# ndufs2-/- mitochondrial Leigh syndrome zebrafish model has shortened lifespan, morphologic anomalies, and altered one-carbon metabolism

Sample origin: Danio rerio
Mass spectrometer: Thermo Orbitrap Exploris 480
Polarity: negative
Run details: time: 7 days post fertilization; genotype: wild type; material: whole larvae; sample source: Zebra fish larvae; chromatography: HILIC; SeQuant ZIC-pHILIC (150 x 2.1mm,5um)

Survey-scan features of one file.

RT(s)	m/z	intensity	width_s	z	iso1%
392	114.056	3.6e6	7	-	-
392	196.071	3.3e6	9	-	-
395	197.070	5.8e6	10	-	-
402	201.026	4.7e6	24	1	13
402	217.004	2.4e6	24	1	7
402	156.991	2.3e6	80	1	4
405	128.010	7.9e6	11	-	-
405	141.017	7.5e6	32	-	-
406	181.018	5.7e6	7	-	-
406	180.067	4.3e6	4	-	-
406	146.046	3.2e6	10	1	7
406	220.120	2.5e6	10	1	9
407	191.020	5.4e6	13	1	7
407	129.020	3.5e6	16	1	7
409	180.067	8.3e6	6	1	9
409	89.025	8.0e6	6	-	-
410	181.018	8.8e6	7	1	5
410	179.057	4.9e6	7	-	-
412	226.997	9.0e6	17	-	-
412	180.067	7.7e6	6	1	10
412	89.025	7.2e6	7	-	-
412	189.041	3.6e6	10	1	8
416	128.010	9.7e6	19	1	3
416	89.025	5.9e6	27	-	-
425	310.097	3.4e6	9	1	13
426	165.020	3.3e6	40	-	-
426	171.067	2.5e6	10	1	11
428	215.033	7.1e6	4	-	-
430	252.074	7.6e7	13	1	10
430	505.156	1.0e7	10	1	20
432	208.048	8.3e6	11	1	8
433	215.033	3.0e7	7	1	6
433	187.098	5.7e6	4	1	23
435	128.010	8.8e6	21	-	-
436	187.098	1.3e7	6	1	10
436	155.002	2.9e6	57	-	-
439	179.056	3.7e7	7	1	5
439	167.021	1.2e7	4	1	22
439	88.041	9.5e6	4	-	-
439	130.062	5.5e6	4	-	-
439	308.117	2.8e6	9	1	11
440	367.106	5.8e6	11	1	11
442	179.057	2.3e7	9	-	-
442	243.099	1.9e7	10	1	10
443	226.997	1.8e7	9	1	6
443	135.030	4.5e6	14	-	-
443	142.999	3.3e6	11	-	-
443	245.044	2.4e6	4	-	-
445	203.056	1.9e7	6	-	-
445	180.088	1.6e7	11	1	7
445	168.018	4.3e6	9	1	7
445	155.002	3.0e6	17	-	-
445	173.010	2.3e6	11	-	-
446	167.021	2.9e8	9	1	0
446	335.050	6.2e7	9	1	12
446	168.025	1.7e7	9	1	3
446	154.063	1.1e7	4	-	-
446	245.044	5.0e6	7	-	-
446	166.039	3.6e6	9	-	-
448	135.030	7.6e6	10	1	4
448	332.117	7.1e6	9	1	17
448	217.030	5.3e6	13	-	-
448	390.110	3.1e6	10	1	20
448	292.073	3.0e6	10	-	-
448	316.117	3.0e6	9	1	10
448	297.109	2.4e6	9	-	-
448	165.041	2.3e6	9	-	-
448	331.120	2.2e6	7	1	13
449	203.057	4.9e8	4	-	-
449	88.041	6.5e7	11	1	3
449	130.062	4.3e7	9	1	5
449	391.106	1.2e7	9	1	18
449	242.080	8.1e6	9	1	6
449	118.051	6.2e6	11	-	-
449	185.046	4.1e6	4	-	-
449	112.052	3.6e6	9	-	-
449	167.023	2.4e6	10	-	-
452	154.063	5.5e7	9	1	7
452	178.037	2.3e7	7	1	6
452	203.053	9.0e6	7	1	4
452	203.051	4.4e6	9	1	8
452	203.052	3.4e6	13	1	10
453	204.060	1.5e8	7	1	3
453	449.077	9.4e6	11	1	22
453	165.041	5.7e6	7	-	-
453	127.040	3.4e6	11	-	-
453	113.025	2.3e6	11	-	-
455	203.056	1.8e9	9	1	0
455	204.060	1.6e8	9	1	3
455	171.030	5.8e7	9	1	9
455	99.009	1.8e7	11	1	5
455	185.046	1.4e7	9	1	8
455	155.035	9.1e6	10	1	7
455	188.033	5.3e6	10	-	-
455	153.020	4.9e6	9	1	9
455	129.020	3.6e6	11	-	-
455	89.025	3.4e6	43	-	-
455	97.030	2.6e6	9	-	-
456	292.036	3.8e6	6	-	-
456	96.970	3.3e6	13	-	-
